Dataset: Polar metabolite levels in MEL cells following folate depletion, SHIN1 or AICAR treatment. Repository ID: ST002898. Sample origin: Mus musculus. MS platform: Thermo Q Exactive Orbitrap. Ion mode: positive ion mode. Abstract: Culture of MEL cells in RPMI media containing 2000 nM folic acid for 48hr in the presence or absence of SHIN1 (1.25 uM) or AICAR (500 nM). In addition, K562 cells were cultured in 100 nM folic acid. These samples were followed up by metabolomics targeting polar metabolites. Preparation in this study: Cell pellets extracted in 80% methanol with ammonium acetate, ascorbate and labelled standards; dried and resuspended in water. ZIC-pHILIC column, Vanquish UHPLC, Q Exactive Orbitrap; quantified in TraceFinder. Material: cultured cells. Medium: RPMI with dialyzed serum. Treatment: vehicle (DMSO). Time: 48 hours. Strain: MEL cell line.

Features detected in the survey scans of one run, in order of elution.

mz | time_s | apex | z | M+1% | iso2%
143.088 | 267 | 1.9e6 | - | - | -
177.051 | 267 | 1.1e6 | - | - | -
159.040 | 267 | 1.0e6 | - | - | -
239.064 | 267 | 9.9e5 | - | - | -
143.092 | 267 | 4.6e5 | - | - | -
156.066 | 267 | 4.4e5 | - | - | -
371.138 | 267 | 3.3e5 | 1 | 38 | -
180.101 | 267 | 3.2e5 | - | - | -
125.035 | 269 | 3.4e5 | - | - | -
212.103 | 269 | 3.3e5 | - | - | -
370.135 | 270 | 2.6e6 | - | - | -
343.064 | 270 | 2.3e6 | - | - | -
87.092 | 270 | 1.7e6 | - | - | -
169.061 | 270 | 1.6e6 | - | - | -
375.090 | 270 | 8.5e5 | - | - | -
307.114 | 270 | 8.0e5 | - | - | -
321.056 | 270 | 6.9e5 | 1 | 3 | -
293.135 | 270 | 6.2e5 | - | - | -
121.040 | 270 | 5.7e5 | - | - | -
373.105 | 270 | 5.6e5 | - | - | -
291.071 | 270 | 4.4e5 | - | - | -
253.082 | 270 | 4.1e5 | - | - | -
234.077 | 270 | 3.4e5 | - | - | -
322.094 | 270 | 3.3e5 | - | - | -
320.060 | 270 | 3.0e5 | - | - | -
511.029 | 270 | 4.8e5 | - | - | -
356.119 | 270 | 3.7e5 | - | - | -
137.035 | 271 | 2.6e6 | 1 | 8 | -
167.093 | 271 | 2.2e6 | - | - | -
155.082 | 271 | 1.7e6 | - | - | -
128.118 | 271 | 1.6e6 | - | - | -
142.098 | 271 | 1.5e6 | - | - | -
99.055 | 271 | 1.5e6 | - | - | -
200.075 | 271 | 1.4e6 | - | - | -
124.051 | 271 | 1.3e6 | - | - | -
166.109 | 271 | 1.3e6 | - | - | -
143.076 | 271 | 1.1e6 | - | - | -
155.093 | 271 | 1.1e6 | - | - | -
191.103 | 271 | 9.8e5 | - | - | -
128.082 | 271 | 8.3e5 | - | - | -
192.125 | 271 | 6.6e5 | - | - | -
153.077 | 271 | 5.8e5 | - | - | -
196.120 | 271 | 5.5e5 | - | - | -
117.082 | 271 | 4.5e5 | - | - | -
189.051 | 271 | 4.5e5 | - | - | -
74.060 | 271 | 4.4e5 | - | - | -
148.087 | 271 | 3.8e5 | - | - | -
404.147 | 271 | 3.6e5 | 1 | 9 | -
204.125 | 271 | 3.3e5 | - | - | -
298.115 | 271 | 3.1e5 | - | - | -
184.108 | 273 | 1.0e6 | - | - | -
104.107 | 273 | 6.7e5 | - | - | -
114.066 | 273 | 6.5e5 | - | - | -
175.098 | 273 | 5.0e5 | - | - | -
181.061 | 273 | 4.8e5 | - | - | -
165.077 | 273 | 4.8e5 | - | - | -
123.067 | 273 | 4.7e5 | - | - | -
133.077 | 273 | 4.6e5 | - | - | -
313.053 | 273 | 4.5e5 | - | - | -
136.077 | 273 | 4.2e5 | - | - | -
243.079 | 273 | 3.9e5 | - | - | -
177.114 | 273 | 3.8e5 | - | - | -
154.061 | 273 | 3.6e5 | - | - | -
183.124 | 273 | 3.1e5 | - | - | -
210.134 | 273 | 3.0e5 | - | - | -
261.108 | 274 | 2.4e6 | - | - | -
218.139 | 274 | 7.3e5 | - | - | -
263.085 | 274 | 4.6e5 | - | - | -
349.001 | 274 | 2.9e5 | - | - | -
129.105 | 276 | 1.3e6 | - | - | -
128.034 | 276 | 8.9e5 | - | - | -
236.077 | 276 | 4.9e5 | - | - | -
148.043 | 276 | 4.5e5 | - | - | -
214.071 | 276 | 3.7e5 | - | - | -
264.145 | 276 | 3.2e5 | - | - | -
320.189 | 276 | 3.2e5 | 1 | 10 | -
335.107 | 276 | 8.0e5 | - | - | -
176.106 | 277 | 6.9e5 | - | - | -
178.071 | 277 | 3.9e5 | - | - | -
162.998 | 277 | 3.9e5 | - | - | -
361.075 | 277 | 3.8e5 | - | - | -
212.056 | 277 | 3.5e5 | - | - | -
208.120 | 277 | 2.9e5 | - | - | -
447.106 | 279 | 1.3e6 | 1 | 25 | -
208.082 | 279 | 1.2e6 | - | - | -
186.076 | 279 | 1.1e6 | - | - | -
403.116 | 279 | 5.9e5 | - | - | -
300.069 | 279 | 5.4e5 | - | - | -
329.098 | 279 | 3.6e5 | - | - | -
288.071 | 279 | 3.4e5 | - | - | -
446.091 | 279 | 3.4e5 | - | - | -
142.050 | 279 | 3.2e5 | - | - | -
146.118 | 279 | 2.9e5 | - | - | -
86.097 | 280 | 1.5e6 | - | - | -
235.093 | 280 | 1.1e6 | - | - | -
161.082 | 280 | 6.1e5 | - | - | -
291.119 | 280 | 4.8e5 | - | - | -
175.072 | 280 | 4.5e5 | - | - | -
446.109 | 280 | 3.6e5 | - | - | -
134.027 | 281 | 1.6e6 | - | - | -
334.125 | 281 | 4.2e5 | - | - | -
184.072 | 281 | 4.1e5 | - | - | -
262.112 | 281 | 3.4e5 | - | - | -
294.082 | 281 | 3.3e5 | - | - | -
286.104 | 281 | 3.2e5 | - | - | -
133.050 | 281 | 3.0e5 | - | - | -
370.098 | 282 | 1.1e6 | 1 | 8 | -
410.110 | 283 | 2.7e6 | 1 | 15 | -
83.060 | 283 | 2.6e6 | - | - | -
261.001 | 283 | 2.4e6 | 1 | 12 | -
123.079 | 283 | 1.9e6 | - | - | -
381.083 | 283 | 1.9e6 | - | - | -
387.034 | 283 | 1.5e6 | - | - | -
359.059 | 283 | 1.3e6 | 1 | 17 | -
491.025 | 283 | 1.2e6 | 1 | 18 | 5
366.103 | 283 | 1.1e6 | - | - | -
306.082 | 283 | 1.1e6 | 1 | 14 | 35
144.982 | 283 | 1.0e6 | - | - | -
273.072 | 283 | 9.7e5 | 1 | 6 | -
472.100 | 283 | 7.5e5 | - | - | -
130.098 | 283 | 7.5e5 | - | - | -
317.098 | 283 | 7.2e5 | 1 | 6 | -
409.114 | 283 | 7.1e5 | - | - | -
476.054 | 283 | 6.7e5 | 1 | 30 | -
349.077 | 283 | 6.5e5 | 1 | 9 | -
347.109 | 283 | 5.5e5 | - | - | -
135.079 | 283 | 5.1e5 | - | - | -
409.016 | 283 | 4.6e5 | - | - | -
271.056 | 283 | 4.4e5 | - | - | -
291.082 | 283 | 4.4e5 | - | - | -
377.088 | 283 | 4.3e5 | - | - | -
441.135 | 283 | 4.2e5 | 1 | 15 | -
247.031 | 283 | 4.0e5 | - | - | -
386.038 | 283 | 4.0e5 | - | - | -
177.040 | 283 | 3.9e5 | - | - | -
406.098 | 283 | 3.8e5 | - | - | -
489.047 | 283 | 3.7e5 | - | - | -
320.098 | 283 | 3.5e5 | - | - | -
632.148 | 283 | 3.1e5 | - | - | -
490.028 | 283 | 3.0e5 | - | - | -
720.589 | 283 | 2.9e5 | - | - | -
359.089 | 283 | 2.9e5 | - | - | -
284.088 | 283 | 3.2e5 | - | - | -
239.139 | 284 | 1.8e6 | - | - | -
600.122 | 284 | 1.0e6 | - | - | -
474.055 | 284 | 9.9e5 | - | - | -
115.039 | 284 | 9.5e5 | - | - | -
396.095 | 284 | 7.0e5 | 1 | 8 | -
424.109 | 284 | 5.4e5 | 1 | 10 | 9
201.040 | 284 | 5.0e5 | - | - | -
266.068 | 284 | 4.4e5 | - | - | -
498.127 | 284 | 4.3e5 | - | - | -
640.116 | 284 | 4.1e5 | - | - | -
775.640 | 284 | 2.9e5 | - | - | -
371.059 | 284 | 2.9e5 | - | - | -
450.142 | 285 | 5.9e5 | - | - | -
215.139 | 286 | 1.6e6 | - | - | -
246.030 | 286 | 1.6e6 | - | - | -
396.114 | 286 | 1.4e6 | - | - | -
242.077 | 286 | 1.3e6 | - | - | -
337.077 | 286 | 1.3e6 | - | - | -
171.029 | 286 | 7.5e5 | - | - | -
311.037 | 286 | 6.4e5 | - | - | -
331.066 | 286 | 6.4e5 | 1 | 9 | -
296.098 | 286 | 5.6e5 | - | - | -
249.061 | 286 | 5.3e5 | - | - | -
193.084 | 286 | 4.9e5 | - | - | -
242.100 | 286 | 4.8e5 | - | - | -
237.072 | 286 | 3.8e5 | - | - | -
556.132 | 286 | 3.5e5 | - | - | -
241.155 | 287 | 2.3e6 | 1 | 14 | -
111.081 | 287 | 2.1e6 | - | - | -
220.045 | 287 | 1.6e6 | - | - | -
245.096 | 287 | 1.4e6 | - | - | -
145.061 | 287 | 5.0e5 | - | - | -
226.180 | 287 | 4.4e5 | - | - | -
209.053 | 287 | 3.3e5 | - | - | -
178.071 | 287 | 3.1e5 | - | - | -
242.027 | 287 | 3.1e5 | - | - | -
344.045 | 289 | 2.4e6 | - | - | -
353.117 | 289 | 1.3e6 | 1 | 17 | -
431.111 | 289 | 1.0e6 | - | - | -
497.033 | 289 | 9.1e5 | 1 | 19 | -
627.178 | 289 | 7.9e5 | - | - | -
336.093 | 289 | 7.7e5 | - | - | -
303.082 | 289 | 7.0e5 | - | - | -
176.122 | 289 | 6.9e5 | - | - | -
285.072 | 289 | 3.7e5 | - | - | -
261.072 | 289 | 3.5e5 | - | - | -
574.068 | 289 | 3.2e5 | - | - | -
250.112 | 289 | 2.9e5 | - | - | -
83.060 | 290 | 2.5e6 | - | - | -
153.114 | 290 | 2.0e6 | - | - | -
464.162 | 290 | 1.1e6 | 1 | 13 | -
362.178 | 290 | 9.4e5 | - | - | -
540.159 | 290 | 5.4e5 | - | - | -
343.049 | 290 | 5.0e5 | - | - | -
400.066 | 290 | 5.0e5 | - | - | -
773.625 | 290 | 3.6e5 | - | - | -
104.071 | 293 | 1.8e6 | - | - | -
398.151 | 293 | 1.5e6 | 1 | 7 | -
176.107 | 293 | 1.3e6 | - | - | -
166.109 | 293 | 1.2e6 | - | - | -
161.082 | 293 | 7.5e5 | - | - | -
236.077 | 293 | 3.3e5 | - | - | -
154.098 | 294 | 1.8e6 | - | - | -
83.061 | 294 | 6.5e5 | - | - | -
164.093 | 294 | 6.1e5 | - | - | -
148.087 | 294 | 5.4e5 | - | - | -
117.066 | 294 | 4.7e5 | - | - | -
191.093 | 294 | 4.6e5 | - | - | -
299.087 | 294 | 4.2e5 | - | - | -
189.114 | 294 | 3.9e5 | - | - | -
208.120 | 294 | 3.8e5 | - | - | -
259.130 | 294 | 3.6e5 | - | - | -
290.135 | 294 | 3.2e5 | - | - | -
267.009 | 296 | 1.8e6 | - | - | -
187.108 | 296 | 1.7e6 | - | - | -
245.113 | 296 | 1.7e6 | - | - | -
275.088 | 296 | 1.5e6 | - | - | -
378.084 | 296 | 1.5e6 | - | - | -
165.066 | 296 | 1.1e6 | - | - | -
158.090 | 296 | 1.1e6 | - | - | -
379.088 | 296 | 1.0e6 | - | - | -
140.080 | 296 | 1.0e6 | - | - | -
264.072 | 296 | 8.3e5 | - | - | -
178.118 | 296 | 8.1e5 | - | - | -
365.119 | 296 | 7.2e5 | 1 | 25 | -
114.073 | 296 | 7.0e5 | - | - | -
496.189 | 296 | 6.2e5 | 1 | 10 | -
227.139 | 296 | 6.0e5 | - | - | -
272.088 | 296 | 5.9e5 | - | - | -
512.184 | 296 | 5.8e5 | - | - | -
554.194 | 296 | 5.2e5 | - | - | -
290.087 | 296 | 4.8e5 | - | - | -
199.116 | 296 | 4.5e5 | - | - | -
282.983 | 296 | 4.4e5 | - | - | -
218.104 | 296 | 4.3e5 | - | - | -
216.087 | 296 | 4.3e5 | - | - | -
174.107 | 296 | 4.2e5 | - | - | -
263.124 | 296 | 3.7e5 | - | - | -
744.591 | 296 | 3.6e5 | - | - | -
229.155 | 296 | 3.4e5 | - | - | -
420.202 | 296 | 3.0e5 | - | - | -
176.122 | 298 | 6.4e5 | - | - | -
111.081 | 300 | 2.1e6 | - | - | -
340.124 | 300 | 3.2e5 | - | - | -
150.076 | 301 | 2.7e6 | - | - | -
265.103 | 301 | 2.0e6 | 1 | 14 | 9
343.114 | 301 | 1.7e6 | 1 | 13 | -
197.092 | 301 | 1.5e6 | - | - | -
253.117 | 301 | 1.4e6 | - | - | -
223.069 | 301 | 1.4e6 | - | - | -
192.051 | 301 | 1.4e6 | - | - | -
231.061 | 301 | 1.3e6 | - | - | -
174.040 | 301 | 8.2e5 | - | - | -
287.124 | 301 | 6.4e5 | - | - | -
273.108 | 301 | 6.3e5 | - | - | -
277.103 | 301 | 4.8e5 | - | - | -
274.054 | 301 | 4.8e5 | - | - | -
146.045 | 301 | 4.4e5 | - | - | -
177.087 | 301 | 4.2e5 | - | - | -
222.061 | 301 | 4.1e5 | - | - | -
198.088 | 301 | 4.0e5 | - | - | -
302.098 | 301 | 4.0e5 | - | - | -
136.077 | 301 | 4.0e5 | - | - | -
233.077 | 301 | 3.9e5 | - | - | -
251.124 | 301 | 3.6e5 | - | - | -
394.098 | 301 | 3.5e5 | - | - | -
158.045 | 301 | 3.5e5 | - | - | -
315.082 | 301 | 3.3e5 | - | - | -
120.102 | 301 | 3.2e5 | - | - | -
305.098 | 302 | 3.2e5 | - | - | -
241.082 | 303 | 1.3e6 | - | - | -
204.051 | 303 | 7.6e5 | - | - | -
209.104 | 303 | 6.6e5 | - | - | -
232.093 | 303 | 6.1e5 | - | - | -
191.093 | 303 | 5.2e5 | - | - | -
207.124 | 303 | 4.0e5 | - | - | -
214.083 | 303 | 3.6e5 | - | - | -
195.124 | 303 | 3.4e5 | - | - | -
262.056 | 303 | 3.3e5 | - | - | -
120.056 | 303 | 3.2e5 | - | - | -
110.072 | 304 | 1.9e6 | - | - | -
169.109 | 304 | 7.0e5 | - | - | -
192.125 | 304 | 6.1e5 | - | - | -
208.120 | 304 | 6.1e5 | - | - | -
172.072 | 304 | 5.9e5 | - | - | -
204.125 | 304 | 4.1e5 | - | - | -
214.072 | 304 | 3.7e5 | - | - | -
270.120 | 304 | 7.6e5 | - | - | -
368.100 | 304 | 6.5e5 | 1 | 7 | -
255.128 | 304 | 4.7e5 | - | - | -
401.070 | 304 | 4.0e5 | - | - | -
149.082 | 306 | 2.4e6 | - | - | -
73.076 | 306 | 2.0e6 | - | - | -
163.098 | 306 | 1.7e6 | - | - | -
125.082 | 306 | 1.7e6 | - | - | -
139.098 | 306 | 1.5e6 | - | - | -
136.087 | 306 | 1.4e6 | - | - | -
155.093 | 306 | 1.3e6 | - | - | -
104.107 | 306 | 1.1e6 | - | - | -
117.066 | 306 | 1.1e6 | - | - | -
166.098 | 306 | 9.0e5 | - | - | -
126.066 | 306 | 8.9e5 | - | - | -
181.109 | 306 | 8.7e5 | - | - | -
193.109 | 306 | 8.3e5 | - | - | -
194.104 | 306 | 8.0e5 | - | - | -
114.066 | 306 | 7.8e5 | - | - | -
138.066 | 306 | 7.7e5 | - | - | -
145.097 | 306 | 7.5e5 | - | - | -
165.077 | 306 | 7.4e5 | - | - | -
127.087 | 306 | 6.7e5 | - | - | -
141.077 | 306 | 6.5e5 | - | - | -
123.067 | 306 | 6.4e5 | - | - | -
144.077 | 306 | 6.3e5 | - | - | -
197.104 | 306 | 6.2e5 | - | - | -
153.077 | 306 | 6.1e5 | - | - | -
176.094 | 306 | 5.6e5 | - | - | -
150.103 | 306 | 5.5e5 | - | - | -
183.088 | 306 | 5.1e5 | - | - | -
195.088 | 306 | 5.0e5 | - | - | -
168.113 | 306 | 4.8e5 | - | - | -
158.093 | 306 | 4.6e5 | - | - | -
168.077 | 306 | 4.6e5 | - | - | -
164.082 | 306 | 4.6e5 | - | - | -
177.114 | 306 | 4.4e5 | - | - | -
139.087 | 306 | 4.3e5 | - | - | -
236.114 | 306 | 4.3e5 | - | - | -
116.082 | 306 | 4.0e5 | - | - | -
278.123 | 306 | 3.0e5 | - | - | -
212.104 | 306 | 3.0e5 | - | - | -
227.103 | 306 | 2.9e5 | - | - | -
242.114 | 306 | 2.9e5 | - | - | -
179.093 | 307 | 1.8e6 | - | - | -
167.093 | 307 | 1.7e6 | - | - | -
166.109 | 307 | 1.4e6 | - | - | -
178.109 | 307 | 1.0e6 | - | - | -
202.109 | 307 | 7.2e5 | - | - | -
196.120 | 307 | 6.3e5 | - | - | -
218.114 | 307 | 5.1e5 | - | - | -
144.982 | 310 | 2.1e6 | - | - | -
204.087 | 310 | 1.1e6 | - | - | -
146.981 | 310 | 8.0e5 | - | - | -
234.061 | 310 | 7.5e5 | - | - | -
269.136 | 310 | 6.6e5 | - | - | -
143.045 | 310 | 4.4e5 | - | - | -
240.098 | 310 | 3.9e5 | - | - | -
348.093 | 310 | 3.8e5 | 1 | 6 | -
744.591 | 310 | 3.7e5 | - | - | -
244.093 | 310 | 3.0e5 | - | - | -
187.072 | 311 | 2.4e6 | - | - | -
130.159 | 311 | 2.0e6 | - | - | -
318.082 | 311 | 1.6e6 | - | - | -
172.108 | 311 | 1.5e6 | - | - | -
238.092 | 311 | 1.5e6 | - | - | -
206.066 | 311 | 6.6e5 | - | - | -
252.034 | 311 | 5.8e5 | - | - | -
246.061 | 311 | 5.3e5 | - | - | -
266.087 | 311 | 4.8e5 | - | - | -
346.075 | 311 | 4.7e5 | 1 | 8 | -
200.056 | 311 | 3.5e5 | - | - | -
248.124 | 311 | 3.2e5 | - | - | -
775.641 | 311 | 3.0e5 | - | - | -
216.051 | 311 | 2.9e5 | - | - | -
118.050 | 313 | 1.1e6 | - | - | -
103.039 | 313 | 8.3e5 | - | - | -
116.034 | 313 | 6.4e5 | - | - | -
85.029 | 313 | 3.2e5 | - | - | -
183.077 | 314 | 2.6e6 | 1 | 8 | -
288.083 | 314 | 1.7e6 | - | - | -
273.120 | 314 | 9.5e5 | - | - | -
304.114 | 314 | 9.1e5 | 1 | 23 | -
142.061 | 314 | 8.5e5 | - | - | -
89.071 | 314 | 5.3e5 | - | - | -
228.098 | 314 | 5.3e5 | - | - | -
244.129 | 314 | 5.0e5 | - | - | -
132.066 | 314 | 3.7e5 | - | - | -
242.066 | 314 | 3.6e5 | - | - | -
203.067 | 314 | 3.1e5 | - | - | -
128.118 | 316 | 2.6e6 | - | - | -
87.092 | 316 | 2.4e6 | - | - | -
112.051 | 316 | 2.2e6 | - | - | -
110.071 | 316 | 2.1e6 | - | - | -
153.114 | 316 | 1.7e6 | - | - | -
119.082 | 316 | 1.6e6 | - | - | -
97.076 | 316 | 1.4e6 | - | - | -
142.098 | 316 | 1.3e6 | - | - | -
130.098 | 316 | 1.2e6 | - | - | -
128.082 | 316 | 1.1e6 | - | - | -
165.114 | 316 | 1.0e6 | - | - | -
115.087 | 316 | 8.1e5 | - | - | -
138.103 | 316 | 8.0e5 | - | - | -
137.046 | 316 | 7.3e5 | - | - | -
181.109 | 316 | 7.0e5 | - | - | -
99.092 | 316 | 6.6e5 | - | - | -
264.108 | 316 | 6.5e5 | - | - | -
84.056 | 316 | 6.2e5 | - | - | -
319.114 | 316 | 5.4e5 | - | - | -
141.077 | 316 | 5.3e5 | - | - | -
